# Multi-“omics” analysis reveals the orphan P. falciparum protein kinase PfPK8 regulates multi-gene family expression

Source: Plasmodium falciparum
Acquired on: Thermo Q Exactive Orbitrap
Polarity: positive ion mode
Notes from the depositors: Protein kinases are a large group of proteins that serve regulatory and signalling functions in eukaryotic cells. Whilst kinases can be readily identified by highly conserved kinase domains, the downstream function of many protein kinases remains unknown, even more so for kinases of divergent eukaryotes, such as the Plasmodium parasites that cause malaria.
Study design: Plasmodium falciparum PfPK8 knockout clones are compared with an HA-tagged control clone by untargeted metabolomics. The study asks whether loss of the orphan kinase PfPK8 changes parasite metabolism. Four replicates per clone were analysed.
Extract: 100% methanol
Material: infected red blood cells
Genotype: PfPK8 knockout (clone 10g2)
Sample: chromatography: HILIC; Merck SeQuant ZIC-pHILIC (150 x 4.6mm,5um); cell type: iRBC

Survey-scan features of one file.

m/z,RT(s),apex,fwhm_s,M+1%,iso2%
669.436,533,1.3e5,19,-,-
236.191,534,1.2e5,9,-,-
213.160,535,1.9e5,12,-,-
258.182,535,2.0e5,7,-,-
1028.654,537,2.5e5,16,-,-
452.359,537,1.8e5,8,-,-
349.265,537,1.7e5,20,-,-
99.092,537,3.0e5,8,-,-
656.300,537,2.5e5,20,-,-
334.186,537,2.1e5,5,-,-
240.084,537,1.8e5,14,-,-
153.091,537,1.4e5,9,-,-
813.549,538,2.4e5,5,-,-
706.537,538,1.5e5,5,-,-
262.091,539,2.5e5,18,-,-
244.264,539,1.8e5,14,-,-
194.118,539,1.7e5,30,-,-
272.197,539,1.7e5,22,-,-
956.636,540,4.9e5,33,63,-
239.006,540,3.7e5,22,-,-
190.107,540,2.5e5,66,-,-
276.195,540,2.4e5,8,-,-
138.091,540,1.7e5,4,-,-
227.677,541,2.6e5,7,-,-
104.107,541,1.8e5,5,-,-
690.507,541,1.7e5,13,-,-
1029.656,541,1.7e5,18,-,-
239.065,542,5.0e5,6,-,-
219.097,542,2.3e5,10,-,-
581.259,542,2.2e5,12,-,-
982.650,542,1.9e5,11,-,-
389.255,542,1.8e5,6,-,-
984.668,543,4.8e5,53,63,-
343.306,544,3.0e5,7,-,-
260.149,544,2.8e5,53,-,-
99.092,545,4.0e5,8,-,-
239.051,545,2.4e5,6,-,-
123.080,545,2.1e5,7,-,-
115.075,545,2.1e5,8,-,-
1103.678,546,1.3e5,29,-,-
